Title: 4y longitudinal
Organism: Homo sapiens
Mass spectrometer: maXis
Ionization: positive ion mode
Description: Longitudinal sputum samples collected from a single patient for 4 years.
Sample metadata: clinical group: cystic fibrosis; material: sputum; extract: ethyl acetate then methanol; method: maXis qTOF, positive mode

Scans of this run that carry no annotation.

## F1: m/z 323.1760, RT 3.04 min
TALL: 120.0814 / 129.1019 / 269.1229 / 286.1503. MEDIUM: 110.0722 / 112.0866 / 130.0851 / 136.0745 / 140.0849 / 141.1018 / 147.1135 / 156.0770 / 157.1075 / 157.1342 / 175.1206 / 199.1060 / 226.1221 / 226.1503 / 258.1524 / 268.1393 / 310.1802 / 314.1442.

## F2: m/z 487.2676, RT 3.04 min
TALL: 229.1539 / 243.1327. MEDIUM: 102.0547 / 129.1018 / 132.1015 / 136.0794 / 157.1360 / 185.0921 / 185.1321 / 187.1076 / 201.1215 / 203.1008 / 215.1364 / 229.1165 / 231.0949 / 242.1527 / 244.1609 / 295.1719 / 343.1729 / 357.1766 / 395.2147 / 395.7152.

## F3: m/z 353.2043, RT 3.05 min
TALL: 120.0803 / 129.1029. MEDIUM: 110.0699 / 115.0850 / 136.0743 / 140.0836 / 141.1028 / 147.1142 / 165.0562 / 182.0796 / 183.1486 / 197.1029 / 200.1394 / 223.1097 / 225.1707 / 240.1303 / 242.1578 / 244.1655 / 253.1276 / 275.1260 / 310.1873 / 327.2103.

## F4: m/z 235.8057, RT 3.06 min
TALL: 120.0800 / 174.1343. MEDIUM: 110.0707 / 112.0841 / 114.1031 / 115.0854 / 116.0889 / 118.0912 / 121.0843 / 129.1016 / 130.0620 / 130.0971 / 139.0563 / 140.0808 / 155.0787 / 156.0788 / 157.1081 / 158.0667 / 175.1379 / 197.1031 / 214.1304 / 225.1710.

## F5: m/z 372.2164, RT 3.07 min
TALL: 129.1014 / 215.1392. MEDIUM: 120.0824 / 143.1175 / 185.1277 / 200.1393 / 201.1239 / 216.1420 / 226.1552 / 240.1346 / 258.1485 / 260.1959. SHORT: 110.0721 / 132.1019 / 136.0756 / 147.1119 / 157.1344 / 158.0926 / 159.0778 / 169.1311 / 184.0952 / 185.0912.

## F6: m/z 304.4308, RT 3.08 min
TALL: 129.1030. MEDIUM: 110.0713 / 112.0867 / 120.0816 / 123.0956 / 130.0840 / 130.1034 / 136.0765 / 147.1113 / 152.1423 / 157.1006 / 157.1340 / 188.0697 / 197.1643 / 227.1034 / 240.1313 / 272.1395. SHORT: 125.0712 / 140.0813 / 198.1677 / 201.1192 / 213.1098.

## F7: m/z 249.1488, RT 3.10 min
TALL: 129.1023. MEDIUM: 96.0811 / 130.0863 / 130.1041 / 139.0852 / 141.1003 / 222.1230 / 240.1343. SHORT: 110.0719 / 112.0731 / 113.1071 / 120.0806 / 124.0382 / 124.0895 / 132.1020 / 136.0768 / 156.1088 / 185.1235 / 195.1165 / 213.1252 / 243.1662 / 244.1781.

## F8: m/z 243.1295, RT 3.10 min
TALL: 110.0725 / 129.1017. MEDIUM: 101.1080 / 107.0467 / 108.0509 / 112.0851 / 113.1084 / 115.0532 / 115.0888 / 120.0800 / 125.0712 / 130.0695 / 136.0512 / 140.0483 / 144.0842 / 153.0698 / 165.0798 / 170.0569 / 183.0940 / 186.0844 / 188.1188 / 203.0454.

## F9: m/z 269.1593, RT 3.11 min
TALL: 120.0807. MEDIUM: 103.0535 / 112.0870 / 113.0702 / 115.0863 / 121.0838 / 129.1018 / 157.1086 / 166.0858 / 170.1290 / 185.1033 / 191.1377 / 244.1816 / 254.1607. SHORT: 114.0772 / 156.1244 / 159.0764 / 195.1128 / 213.1579 / 214.1284 / 225.1716 / 242.1699.

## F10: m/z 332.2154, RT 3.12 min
TALL: 124.1121 / 166.1589 / 290.1737. MEDIUM: 96.0806 / 110.0710 / 120.0805 / 125.1155 / 129.1026 / 136.0746 / 156.0777 / 291.1767. SHORT: 91.0544 / 113.0699 / 126.0559 / 130.1037 / 140.0787 / 140.1080 / 147.1173 / 152.1425 / 157.1092 / 167.1628 / 292.1777.

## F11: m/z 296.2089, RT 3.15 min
TALL: 116.0709 / 120.0808 / 158.1175. MEDIUM: 98.0964 / 110.0712 / 113.0583 / 114.0927 / 116.1068 / 129.1020 / 136.0739 / 139.0875 / 141.1284 / 159.1202 / 173.1308 / 174.1486 / 176.1251 / 179.1430 / 180.1029 / 186.1505 / 225.1498 / 238.1736 / 251.1496.

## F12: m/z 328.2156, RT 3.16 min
TALL: 110.0714. MEDIUM: 102.0559 / 116.0703 / 120.0798 / 129.1022 / 130.0711 / 130.1046 / 133.0942 / 136.0734 / 138.0647 / 138.0892 / 141.0667 / 141.1006 / 169.1141 / 178.1293 / 183.1479 / 195.1176 / 197.1015 / 229.1553 / 231.0885 / 231.1248 / 255.1157.

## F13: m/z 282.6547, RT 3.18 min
TALL: 120.0800. MEDIUM: 110.0713 / 116.0706 / 121.0836 / 129.1024 / 130.0676 / 130.0865 / 132.0991 / 136.0752 / 155.0794 / 175.1228 / 195.0868 / 213.1435 / 223.1558 / 235.1213 / 252.1084 / 269.1195 / 271.0981 / 271.1767. SHORT: 169.1356 / 208.1139 / 253.1257.

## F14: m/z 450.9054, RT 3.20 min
TALL: 129.1024 / 203.1020. MEDIUM: 120.0782 / 130.1024 / 136.0764 / 143.1175 / 156.0771 / 171.1125 / 173.1290 / 189.0892 / 201.1214 / 215.1382 / 221.0906 / 226.1523 / 228.1316 / 229.1205 / 235.1106 / 243.1407 / 249.1221 / 276.1371 / 279.1338 / 319.1348.

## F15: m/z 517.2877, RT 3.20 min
TALL: 110.0706 / 129.1028 / 173.1278 / 186.0872 / 201.1235 / 269.1252 / 287.1342. MEDIUM: 102.0553 / 120.0826 / 127.0855 / 132.1001 / 136.0757 / 186.1231 / 187.1049 / 198.0892 / 215.1378 / 216.1359 / 226.1199 / 240.0983 / 243.1365 / 288.1339 / 341.1871.

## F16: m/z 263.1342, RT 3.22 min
TALL: 103.0541 / 120.0803. MEDIUM: 116.0708 / 121.0838 / 129.1016 / 136.0774. SHORT: 91.0527 / 110.0717 / 112.0902 / 115.0867 / 118.0674 / 119.0489 / 138.1182 / 140.0838 / 141.1042 / 144.0458 / 169.1303 / 181.1752 / 182.0862 / 213.9860 / 237.0994 / 242.1253.

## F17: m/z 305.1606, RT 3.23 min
TALL: 120.0795 / 129.1017 / 173.1285. MEDIUM: 110.0711 / 112.0876 / 113.0714 / 130.1029 / 136.0761 / 147.1154 / 156.1136 / 159.0931 / 166.0844 / 184.1078 / 188.0698 / 209.0925 / 225.1723 / 226.1174 / 227.1022 / 237.1394 / 253.1619 / 277.1529 / 294.1842.

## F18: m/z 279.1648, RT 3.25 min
TALL: 120.0802. MEDIUM: 103.0539 / 110.0706 / 121.0841. SHORT: 91.0526 / 113.0723 / 116.0474 / 118.0624 / 129.1013 / 130.0663 / 149.0191 / 149.0618 / 152.0333 / 157.0868 / 160.0862 / 170.1246 / 197.0975 / 209.0672 / 211.1559 / 212.1170 / 224.1768 / 233.1421.

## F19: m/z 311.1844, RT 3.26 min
TALL: 110.0706 / 157.1332 / 166.0608 / 235.1185. MEDIUM: 120.0814 / 129.1021 / 138.0654 / 158.1368 / 162.1018 / 181.1069 / 207.1234 / 209.1018 / 210.1062 / 219.0853 / 236.1227 / 287.1493 / 288.1495 / 304.1748 / 306.1584. SHORT: 189.1113 / 217.1082 / 227.1133.

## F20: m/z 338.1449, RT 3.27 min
TALL: 110.0714 / 120.0799 / 129.1024 / 148.0544 / 163.0669 / 191.0961 / 195.0938. MEDIUM: 136.0551 / 136.0763 / 137.0525 / 159.0925 / 162.0698 / 174.0606 / 177.0809 / 189.0807 / 190.0885 / 201.1233 / 209.1112 / 215.1173 / 235.1240 / 241.0961 / 296.1420.

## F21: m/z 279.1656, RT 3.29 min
TALL: 120.0798. MEDIUM: 103.0550 / 110.0714 / 121.0825 / 129.1023. SHORT: 107.0487 / 111.0746 / 112.0849 / 131.0741 / 141.0665 / 149.0210 / 155.0390 / 155.1232 / 157.1111 / 159.0951 / 167.0850 / 178.1318 / 180.0690 / 194.1300 / 254.0787 / 254.1421 / 273.0724.

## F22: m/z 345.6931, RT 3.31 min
TALL: 120.0804. MEDIUM: 103.0522 / 110.0716 / 112.0866 / 115.0855 / 121.0830 / 129.1024 / 136.0751 / 143.1172 / 157.1073 / 166.0868 / 171.1095 / 173.1291 / 187.1442 / 191.1176 / 201.1238 / 211.1535 / 217.1160 / 219.1130 / 254.1187 / 287.1478 / 304.1766.

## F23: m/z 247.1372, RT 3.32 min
TALL: 120.0806. MEDIUM: 98.0622 / 113.0706 / 114.0552 / 115.0865 / 121.0823 / 143.1165 / 166.0886. SHORT: 103.0536 / 110.0720 / 117.0155 / 119.1371 / 124.0857 / 127.0854 / 129.0989 / 146.1186 / 157.1047 / 170.0869 / 171.1120 / 198.1229 / 208.1425 / 242.2009.

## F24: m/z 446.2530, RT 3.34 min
TALL: 110.0710 / 120.0803 / 129.1019 / 173.1292 / 184.0707 / 201.1230 / 202.0827. MEDIUM: 127.0879 / 136.0759 / 155.0788 / 155.1156 / 159.0894 / 173.0910 / 186.1232 / 187.1089 / 199.1788 / 215.1038 / 215.1380 / 229.1563 / 240.1378 / 243.1337 / 269.1622.

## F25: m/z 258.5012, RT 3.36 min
TALL: 120.0804. MEDIUM: 103.0537 / 112.0857 / 121.0843 / 129.1015 / 157.1084 / 183.1482 / 185.1042 / 186.1522 / 208.1446 / 211.1427 / 214.1930 / 253.1638. SHORT: 98.0602 / 115.0861 / 132.1038 / 152.1463 / 167.0939 / 174.1342 / 225.1711 / 242.1911 / 254.1664.

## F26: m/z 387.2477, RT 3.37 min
TALL: 129.1030 / 253.1657 / 263.1374 / 290.7174. MEDIUM: 110.0711 / 120.0803 / 132.1027 / 157.0967 / 166.0849 / 173.1270 / 186.1223 / 211.1425 / 215.1376 / 229.1549 / 234.1741 / 242.1921 / 245.1861 / 247.1811 / 256.1878 / 264.1403 / 287.2192 / 304.7119.

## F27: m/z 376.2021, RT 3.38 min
TALL: 158.1168 / 215.1378. MEDIUM: 102.0574 / 110.0714 / 116.0704 / 116.1060 / 120.0818 / 129.1019 / 132.1016 / 183.1516 / 197.1285 / 198.1276 / 216.1427 / 229.1526 / 243.1344 / 245.1889 / 263.1378. SHORT: 127.0815 / 136.0761 / 155.0805 / 240.1376 / 369.2378.

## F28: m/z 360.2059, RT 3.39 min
TALL: 201.1237. MEDIUM: 100.0376 / 110.0712 / 113.0704 / 115.0500 / 115.0850 / 120.0809 / 129.1011 / 130.0655 / 132.1013 / 141.1023 / 143.1172 / 156.1023 / 159.0893 / 183.1119 / 184.0961 / 185.1028 / 195.1092 / 215.1378 / 237.1361 / 254.1623 / 259.1573.

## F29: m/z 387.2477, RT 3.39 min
TALL: 129.1026 / 143.1169 / 173.1273. MEDIUM: 110.0720 / 118.0830 / 120.0809 / 132.1006 / 136.0758 / 141.1019 / 171.1117 / 185.1309 / 186.1737 / 189.1204 / 197.1283 / 201.1236 / 215.1388 / 233.1293 / 235.1190 / 246.1328 / 247.1819 / 263.1385 / 290.7206.

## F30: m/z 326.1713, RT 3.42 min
TALL: 120.0803 / 129.1009 / 136.0736. MEDIUM: 103.0546 / 110.0690 / 143.1156 / 159.0906 / 166.0845 / 170.1053 / 173.1289 / 182.0848 / 186.1250 / 197.1011 / 201.1202 / 252.1748 / 253.1677 / 263.1172 / 282.1855 / 288.2021 / 299.2043 / 305.1568 / 322.1769.

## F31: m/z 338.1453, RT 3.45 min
TALL: 116.0710 / 148.0558 / 163.0674 / 191.0972 / 195.0932 / 196.0976 / 209.1077 / 235.1256 / 296.1404. MEDIUM: 110.0706 / 120.0805 / 149.0628 / 151.0656 / 165.0814 / 169.0753 / 174.0599 / 177.0816 / 179.0986 / 189.0818 / 190.0891 / 241.0978 / 249.1302.

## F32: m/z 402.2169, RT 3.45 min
TALL: 173.1281. MEDIUM: 120.0807 / 129.1013 / 174.1301 / 201.1223 / 254.1627. SHORT: 116.0700 / 132.1029 / 136.0754 / 143.1171 / 185.1017 / 187.1424 / 195.1134 / 199.1800 / 203.1011 / 203.1358 / 215.1361 / 230.1561 / 237.1370 / 245.1276 / 255.1628 / 302.1652.

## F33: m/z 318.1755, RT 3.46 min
TALL: 132.0804 / 144.0811 / 159.0923 / 170.0594 / 188.0707. MEDIUM: 95.0606 / 102.0557 / 103.0532 / 110.0719 / 118.0624 / 120.0800 / 129.1047 / 130.0640 / 142.0316 / 142.0648 / 145.0736 / 146.0594 / 160.0948 / 171.0684 / 200.1374. SHORT: 117.0554 / 205.0959.

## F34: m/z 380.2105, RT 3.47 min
TALL: 120.0805 / 129.1026 / 142.1203 / 187.1422. MEDIUM: 101.0719 / 110.0710 / 112.0881 / 115.0850 / 132.0784 / 136.0755 / 143.1181 / 157.0999 / 169.1355 / 195.1119 / 200.0727 / 201.1225 / 225.0984 / 228.1447 / 229.1538 / 248.0989 / 271.1733 / 294.1096.

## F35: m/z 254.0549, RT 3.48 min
TALL: 108.0445 / 120.0789. MEDIUM: 92.0495 / 93.0571 / 99.0571 / 103.0552 / 109.0451 / 110.0524 / 113.0723 / 126.1295 / 136.1114 / 146.0703 / 147.0753 / 156.0117 / 157.0155 / 159.0630 / 174.0269 / 175.0667 / 176.0233 / 212.0128 / 249.0393 / 251.0609.

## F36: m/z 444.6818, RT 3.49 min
TALL: 136.0753 / 229.1537. MEDIUM: 120.0803 / 129.1030 / 132.1018 / 157.1358 / 166.0861 / 173.0543 / 173.1287 / 185.1305 / 187.1429 / 197.1274 / 201.1223 / 213.0882 / 215.1387 / 216.1403 / 219.1322 / 229.1163 / 230.1580 / 243.1324 / 263.1391 / 365.1427.

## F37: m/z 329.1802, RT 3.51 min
TALL: 110.0717 / 120.0808 / 129.1022 / 235.1195 / 308.0997. MEDIUM: 121.0861 / 132.1005 / 136.0750 / 166.1573 / 173.1294 / 181.1087 / 195.1136 / 218.0527 / 223.1548 / 227.1105 / 236.0649 / 251.1495 / 253.0919 / 263.0752 / 305.0839 / 306.1547 / 309.1044.

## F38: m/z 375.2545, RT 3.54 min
TALL: 120.0800 / 158.1162. MEDIUM: 98.0987 / 110.0702 / 115.0740 / 116.0691 / 116.1067 / 117.1095 / 129.1006 / 141.1044 / 143.1168 / 159.1203 / 166.0847 / 172.1138 / 197.1302 / 217.1368 / 229.1533 / 235.1180 / 263.1399. SHORT: 136.0735 / 167.0885 / 258.1465.

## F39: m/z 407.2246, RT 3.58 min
TALL: 120.0805 / 128.1074 / 157.1342. MEDIUM: 102.0534 / 110.0703 / 112.0843 / 129.1044 / 136.0746 / 137.0800 / 166.0858 / 174.1085 / 185.1241 / 201.1207 / 209.0956 / 212.1403 / 215.1391 / 223.1075 / 225.1012 / 226.1247 / 230.1392 / 271.1479 / 386.1779.

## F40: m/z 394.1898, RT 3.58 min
TALL: 120.0804 / 175.0892 / 235.1067. MEDIUM: 103.0534 / 110.0729 / 121.0844 / 129.1026 / 130.0648 / 131.0686 / 141.1043 / 156.0993 / 159.0973 / 172.0759 / 177.1074 / 185.0925 / 190.0847 / 195.0749 / 197.1264 / 201.1219 / 217.0981 / 236.1095 / 243.1422.

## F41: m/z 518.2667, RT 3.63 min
TALL: 120.0807 / 263.1031. MEDIUM: 116.0709 / 120.0629 / 136.0776 / 155.1158 / 157.0603 / 171.1104 / 175.0736 / 201.1246 / 215.1394 / 233.1502 / 235.1087 / 243.1354 / 254.0581 / 264.1074 / 285.1592 / 334.1778 / 385.2148 / 434.2425 / 444.2953 / 446.2697.

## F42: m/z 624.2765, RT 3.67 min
TALL: 173.1276 / 201.1237 / 259.0927 / 328.1133 / 346.1241. MEDIUM: 102.0554 / 120.0803 / 166.0865 / 174.1313 / 213.0853 / 215.1399 / 229.1555 / 231.0973 / 241.0809 / 279.1708 / 300.1196 / 310.1036 / 329.1107 / 347.1260 / 395.1963 / 441.1914 / 622.0306.

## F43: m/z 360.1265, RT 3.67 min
TALL: 120.0790 / 129.1037 / 173.1274 / 185.0972. MEDIUM: 103.0520 / 110.0695 / 113.0710 / 116.0692 / 121.0822 / 128.1053 / 130.0890 / 136.0767 / 137.0804 / 139.0921 / 156.1029 / 168.0666 / 201.1239 / 217.1358 / 237.1320 / 243.1133 / 254.1597 / 259.1458.

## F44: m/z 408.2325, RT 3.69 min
TALL: 129.1030 / 326.1696. MEDIUM: 104.0520 / 106.0471 / 118.0864 / 120.0805 / 136.0759 / 183.1492 / 201.1211 / 211.1449 / 219.0781 / 236.1517 / 242.1837 / 254.1615 / 302.1642 / 327.1736 / 329.2238 / 338.1484 / 351.2010 / 401.2255. SHORT: 319.6927 / 352.1948.

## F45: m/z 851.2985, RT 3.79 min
TALL: 229.1536. MEDIUM: 168.0640 / 203.1044 / 217.1476 / 218.1478 / 231.1578 / 263.1381 / 268.1433 / 302.1531 / 427.2573 / 501.1798 / 512.3271 / 534.2995 / 549.3267 / 792.9492 / 797.3223 / 807.9857 / 818.3389 / 843.1239 / 843.3664 / 843.6263 / 849.3676.

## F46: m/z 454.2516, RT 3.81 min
TALL: 227.1748 / 229.1550. MEDIUM: 102.0539 / 116.0681 / 120.0799 / 129.1007 / 132.1007 / 173.1280 / 183.1530 / 187.1414 / 199.1785 / 200.1433 / 200.1787 / 209.0945 / 213.1648 / 215.1401 / 228.1818 / 238.1286 / 243.1462 / 340.2607 / 356.2287 / 386.1803.

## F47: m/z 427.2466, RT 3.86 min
TALL: 120.0794 / 132.0819 / 132.0998 / 157.1325 / 197.1276. MEDIUM: 117.0627 / 129.1008 / 134.1175 / 159.0933 / 169.0785 / 170.0533 / 186.1317 / 195.1118 / 203.1382 / 215.1014 / 221.0914 / 228.1068 / 239.1253 / 267.1804 / 355.6642 / 371.2043 / 387.2057.

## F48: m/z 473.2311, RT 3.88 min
TALL: 201.1229 / 215.1389. MEDIUM: 120.0801 / 148.0755 / 169.1332 / 216.1400 / 229.1181 / 229.1520 / 231.1148 / 245.1866 / 254.0615. SHORT: 102.0553 / 118.0864 / 132.0999 / 136.0766 / 155.1216 / 156.0997 / 157.0987 / 159.0904 / 217.1340 / 219.1386 / 370.1286.

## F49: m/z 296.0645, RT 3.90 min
TALL: 108.0441 / 134.0593. MEDIUM: 99.0538 / 131.0663 / 146.0710 / 160.0866 / 188.0786 / 198.0250. SHORT: 107.0575 / 109.0472 / 124.0724 / 136.0704 / 140.0102 / 145.0833 / 147.0778 / 156.0129 / 166.0902 / 171.0908 / 192.0715 / 197.0081 / 201.0639 / 238.0341.

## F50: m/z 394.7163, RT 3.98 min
TALL: 302.1344. MEDIUM: 115.0884 / 132.1018 / 173.0919 / 183.0750 / 191.1001 / 197.1257 / 201.0883 / 201.1222 / 215.1367 / 226.1550 / 227.0667 / 243.1342 / 245.0744 / 258.1260 / 303.1383 / 311.1324 / 312.1705 / 313.1344 / 358.1133 / 358.1698 / 358.2036.

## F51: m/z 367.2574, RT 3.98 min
TALL: 120.0802 / 158.1181. MEDIUM: 98.0969 / 111.0706 / 116.1055 / 129.1004 / 143.1191 / 147.1135 / 157.1007 / 159.1218 / 171.1082 / 201.1221 / 215.1429 / 230.1221 / 242.1482 / 270.1364 / 303.1909 / 310.8940 / 313.1523 / 327.1578 / 332.1613 / 335.1540.

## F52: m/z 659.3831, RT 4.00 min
TALL: 201.1233 / 314.2049. MEDIUM: 120.0793 / 136.0752 / 173.1276 / 199.1839 / 227.1720 / 229.1190 / 229.1576 / 233.1170 / 269.1822 / 280.1622 / 315.2123 / 342.2030 / 345.1532 / 346.1937 / 363.1610. SHORT: 102.0534 / 169.1294 / 185.0937 / 202.1241 / 230.1257.

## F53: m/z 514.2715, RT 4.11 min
TALL: 120.0794 / 132.1021 / 136.0787 / 173.1274 / 201.1220 / 302.1670 / 312.1544. MEDIUM: 121.0907 / 159.0987 / 166.0839 / 169.0991 / 197.1242 / 203.1061 / 229.1149 / 254.9634 / 265.1498 / 279.1346 / 279.1711 / 294.1495 / 398.2473 / 480.2224 / 512.2493.

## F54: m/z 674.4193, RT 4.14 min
TALL: 187.1440 / 215.1378. MEDIUM: 142.1169 / 146.1221 / 171.1115 / 185.1008 / 216.1373 / 229.1534 / 260.2000 / 263.1372 / 302.1680 / 310.2209 / 323.1599 / 375.2643 / 400.6859 / 430.2790 / 671.8973. SHORT: 127.0556 / 198.1311 / 278.1436 / 303.1712 / 627.7679.

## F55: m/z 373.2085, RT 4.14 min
TALL: 132.1002 / 158.1175 / 159.0908 / 272.1725. MEDIUM: 115.0769 / 116.1043 / 121.0807 / 146.1165 / 170.0603 / 171.1119 / 187.0876 / 200.1429 / 201.1442 / 255.1463 / 283.1479 / 286.1575 / 297.1515 / 300.1625 / 312.1627 / 316.1631 / 340.2398 / 351.1599.

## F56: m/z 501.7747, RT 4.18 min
TALL: 159.0921 / 203.1384. MEDIUM: 120.0842 / 124.0835 / 160.0969 / 187.1080 / 206.1051 / 215.1438 / 227.1765 / 269.1862 / 272.1752 / 286.1779 / 312.6774 / 355.1844 / 365.2198 / 373.1884 / 374.1935 / 375.1721 / 390.7193 / 410.2394 / 425.2254 / 483.2285.

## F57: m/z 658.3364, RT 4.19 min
TALL: 182.0825 / 239.1034. MEDIUM: 101.0699 / 120.0862 / 132.0822 / 136.0752 / 181.1217 / 229.1203 / 229.1489 / 247.1258 / 265.1822 / 342.1998 / 343.2069 / 344.1478 / 352.1866 / 353.1937 / 381.1426 / 435.7739 / 442.2782 / 443.2770 / 458.2346 / 539.7873.

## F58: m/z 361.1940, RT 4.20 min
TALL: 147.0805. MEDIUM: 121.0637 / 121.0844 / 130.0662 / 131.0863 / 135.0785 / 148.0847 / 158.0718 / 159.0797 / 171.0804 / 172.0868 / 173.0967 / 185.0963 / 186.1025 / 197.0939 / 199.1109 / 209.0948 / 210.1030 / 223.1115 / 224.1159 / 266.1647 / 297.1873.

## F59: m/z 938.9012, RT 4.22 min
TALL: 441.3075. MEDIUM: 147.1116 / 216.1495 / 231.1729 / 310.2036 / 312.1837 / 318.1435 / 375.1758 / 454.1897 / 530.2351 / 557.1873 / 578.2358 / 614.0001 / 614.3277 / 615.3558 / 616.2834 / 681.2233 / 702.2977 / 822.1483 / 876.4590 / 891.8959 / 905.4022.

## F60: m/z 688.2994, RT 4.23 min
TALL: 159.0911. MEDIUM: 120.0835 / 201.1140 / 205.0986 / 215.1385 / 229.1584 / 233.1299 / 240.0980 / 268.0618 / 290.1329 / 295.1438 / 301.1516 / 318.1203 / 318.1777 / 343.1410 / 344.1534 / 371.1399 / 373.1490 / 526.2730 / 529.2120 / 557.2192 / 559.2504.
